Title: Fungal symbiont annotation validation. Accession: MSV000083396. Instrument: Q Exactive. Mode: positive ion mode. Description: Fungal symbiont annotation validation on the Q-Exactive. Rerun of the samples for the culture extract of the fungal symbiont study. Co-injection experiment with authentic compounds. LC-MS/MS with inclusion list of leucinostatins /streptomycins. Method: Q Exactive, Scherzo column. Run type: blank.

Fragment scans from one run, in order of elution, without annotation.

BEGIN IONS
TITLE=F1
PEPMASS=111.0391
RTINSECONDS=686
88.004 100
97.009 45
87.004 7
89.002 6
83.049 4
END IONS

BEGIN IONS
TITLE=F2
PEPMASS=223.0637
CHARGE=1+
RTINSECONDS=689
223.064 100
209.012 22
158.973 14
123.080 13
END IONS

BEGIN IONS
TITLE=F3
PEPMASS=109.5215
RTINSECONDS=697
87.004 100
77.999 13
96.009 7
86.006 6
74.998 5
END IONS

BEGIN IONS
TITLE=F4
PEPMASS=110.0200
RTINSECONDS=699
87.004 100
77.999 13
96.009 7
90.948 5
74.998 4
END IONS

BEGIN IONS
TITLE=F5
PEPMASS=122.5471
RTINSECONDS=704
79.018 100
88.023 35
70.013 25
END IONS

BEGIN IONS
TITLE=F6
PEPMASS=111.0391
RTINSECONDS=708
88.004 100
97.010 47
87.004 8
89.002 6
END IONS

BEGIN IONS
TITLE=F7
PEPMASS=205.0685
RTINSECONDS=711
113.964 100
131.974 55
205.069 19
72.937 17
154.990 11
90.948 9
END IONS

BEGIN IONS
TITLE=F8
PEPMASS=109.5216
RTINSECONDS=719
87.004 100
77.999 13
96.009 8
86.006 6
90.948 4
END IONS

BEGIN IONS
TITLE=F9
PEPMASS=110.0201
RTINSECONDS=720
87.004 100
77.999 14
96.009 8
90.948 5
END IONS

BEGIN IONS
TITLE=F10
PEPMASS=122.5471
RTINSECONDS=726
79.018 100
88.023 38
70.013 24
END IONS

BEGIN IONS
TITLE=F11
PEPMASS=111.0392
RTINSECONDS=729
88.004 100
97.010 44
87.004 12
83.049 7
89.002 5
END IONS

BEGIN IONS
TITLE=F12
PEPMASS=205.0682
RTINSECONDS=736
113.964 100
131.974 51
72.937 20
154.990 13
205.069 11
90.948 10
END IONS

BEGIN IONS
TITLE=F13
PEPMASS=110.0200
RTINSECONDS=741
87.004 100
77.999 15
96.009 7
72.937 4
END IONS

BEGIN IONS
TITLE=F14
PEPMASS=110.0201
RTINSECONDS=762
87.004 100
77.999 12
96.009 8
90.948 4
72.937 4
END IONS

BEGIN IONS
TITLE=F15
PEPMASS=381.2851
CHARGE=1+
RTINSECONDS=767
381.287 100
291.170 18
336.228 16
126.091 16
112.075 13
84.081 11
86.097 11
180.102 10
234.113 9
285.186 6
END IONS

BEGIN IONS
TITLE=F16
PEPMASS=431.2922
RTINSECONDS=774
431.292 100
137.071 10
387.195 8
90.977 6
123.042 6
171.013 5
226.953 4
96.996 4
118.139 3
END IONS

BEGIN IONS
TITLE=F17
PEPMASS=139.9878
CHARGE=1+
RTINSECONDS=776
116.972 100
74.097 71
98.984 8
114.089 8
139.988 7
98.961 6
END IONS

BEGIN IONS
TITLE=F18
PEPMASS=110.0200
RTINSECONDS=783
87.004 100
77.999 15
96.009 8
90.948 4
END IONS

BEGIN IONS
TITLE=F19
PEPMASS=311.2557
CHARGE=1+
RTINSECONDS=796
311.255 100
175.035 33
266.135 11
237.111 9
96.995 8
95.086 7
253.103 7
END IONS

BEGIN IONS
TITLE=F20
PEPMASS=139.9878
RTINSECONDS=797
116.972 100
74.097 96
114.089 12
98.984 12
139.988 6
98.961 4
END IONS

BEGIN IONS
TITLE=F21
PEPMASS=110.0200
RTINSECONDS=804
87.004 100
77.999 15
96.009 9
72.937 5
END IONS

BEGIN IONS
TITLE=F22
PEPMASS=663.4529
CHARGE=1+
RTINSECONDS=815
495.266 100
439.203 79
327.078 76
551.328 72
607.393 52
383.141 49
251.047 8
87.044 7
303.712 6
298.761 6
END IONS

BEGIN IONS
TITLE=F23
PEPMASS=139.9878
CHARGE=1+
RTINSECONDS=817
116.972 100
74.097 75
114.089 12
98.984 12
139.988 7
98.961 6
END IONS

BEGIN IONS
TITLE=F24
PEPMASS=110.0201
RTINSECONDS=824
87.004 100
77.999 11
96.009 8
90.948 4
END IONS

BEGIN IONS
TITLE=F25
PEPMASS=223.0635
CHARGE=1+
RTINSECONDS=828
223.064 100
207.030 14
143.021 13
95.929 10
81.070 9
78.968 9
END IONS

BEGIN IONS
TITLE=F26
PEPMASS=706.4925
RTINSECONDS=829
495.266 100
607.391 84
439.203 57
551.328 57
327.078 51
663.455 41
383.138 35
565.516 28
95.086 9
383.097 7
END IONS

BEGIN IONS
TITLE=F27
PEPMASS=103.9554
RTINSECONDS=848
87.100 100
87.044 82
86.097 75
86.060 37
END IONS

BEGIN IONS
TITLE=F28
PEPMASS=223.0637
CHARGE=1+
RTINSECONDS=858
223.064 100
109.102 39
147.998 31
120.891 27
END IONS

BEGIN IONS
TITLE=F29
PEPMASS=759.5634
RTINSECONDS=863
254.962 100
272.974 53
268.978 39
274.989 34
256.980 28
270.994 16
289.003 15
240.948 9
759.571 8
200.983 6
END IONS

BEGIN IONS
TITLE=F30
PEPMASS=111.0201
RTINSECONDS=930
88.004 100
97.009 43
END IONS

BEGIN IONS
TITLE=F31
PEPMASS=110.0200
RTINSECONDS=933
87.004 100
77.999 16
96.009 6
90.948 5
72.937 5
END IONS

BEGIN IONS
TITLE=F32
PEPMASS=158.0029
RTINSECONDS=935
125.002 100
97.008 63
106.992 33
78.997 9
146.961 7
128.951 6
END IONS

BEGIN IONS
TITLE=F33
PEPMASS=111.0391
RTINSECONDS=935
88.004 100
97.009 44
87.004 8
89.002 5
END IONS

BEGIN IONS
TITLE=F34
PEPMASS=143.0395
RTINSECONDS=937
79.018 100
88.023 37
120.023 29
70.013 19
97.008 10
84.960 4
END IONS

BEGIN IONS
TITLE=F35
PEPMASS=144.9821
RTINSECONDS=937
122.019 100
121.966 45
97.008 16
END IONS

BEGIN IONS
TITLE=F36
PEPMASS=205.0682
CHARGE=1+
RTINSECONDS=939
205.068 100
113.964 89
131.974 54
72.937 17
90.948 12
154.990 11
84.960 4
END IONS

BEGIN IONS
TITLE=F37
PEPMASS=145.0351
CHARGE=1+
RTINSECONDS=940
122.019 100
121.966 30
97.008 15
145.035 4
END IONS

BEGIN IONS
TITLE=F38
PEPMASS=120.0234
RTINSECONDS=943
120.024 100
97.008 99
96.995 36
78.997 14
102.091 12
102.013 9
79.021 7
115.006 5
78.931 5
96.941 5
END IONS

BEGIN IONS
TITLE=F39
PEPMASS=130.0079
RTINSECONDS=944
87.004 100
97.008 57
113.964 40
120.024 15
77.999 15
88.953 14
78.997 8
96.009 8
86.006 7
125.961 7
END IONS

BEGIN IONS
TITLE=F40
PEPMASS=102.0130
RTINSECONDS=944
79.018 100
97.008 48
88.023 34
70.013 24
78.997 7
74.976 4
END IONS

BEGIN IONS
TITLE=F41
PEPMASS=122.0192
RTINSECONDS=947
79.018 100
88.023 34
70.013 27
122.019 11
END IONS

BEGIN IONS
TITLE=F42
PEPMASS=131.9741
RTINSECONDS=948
88.004 100
97.010 53
89.002 43
115.964 24
98.007 22
122.019 19
72.937 13
99.003 9
117.959 9
90.948 8
END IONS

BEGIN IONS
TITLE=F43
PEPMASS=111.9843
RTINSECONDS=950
89.002 100
98.007 55
88.952 24
70.942 24
88.004 14
71.930 10
106.963 7
100.011 6
97.010 5
END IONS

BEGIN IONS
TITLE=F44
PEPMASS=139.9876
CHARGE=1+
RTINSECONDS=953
116.972 100
74.097 47
114.089 6
98.961 6
END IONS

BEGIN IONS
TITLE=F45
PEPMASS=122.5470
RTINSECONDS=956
79.018 100
88.023 37
70.013 25
97.008 6
100.024 5
END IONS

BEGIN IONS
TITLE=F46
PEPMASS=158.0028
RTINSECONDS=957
125.002 100
97.008 61
106.992 30
146.961 15
128.951 13
78.997 10
153.956 7
135.945 7
90.948 5
102.091 5
END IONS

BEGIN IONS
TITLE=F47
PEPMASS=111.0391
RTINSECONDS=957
88.004 100
97.010 54
87.004 10
83.049 7
70.942 6
89.002 5
79.018 5
88.952 5
END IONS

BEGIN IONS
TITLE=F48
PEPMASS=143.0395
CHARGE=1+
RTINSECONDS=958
120.024 100
97.008 40
79.018 35
88.023 16
84.960 9
78.997 6
70.013 6
102.013 5
102.970 4
END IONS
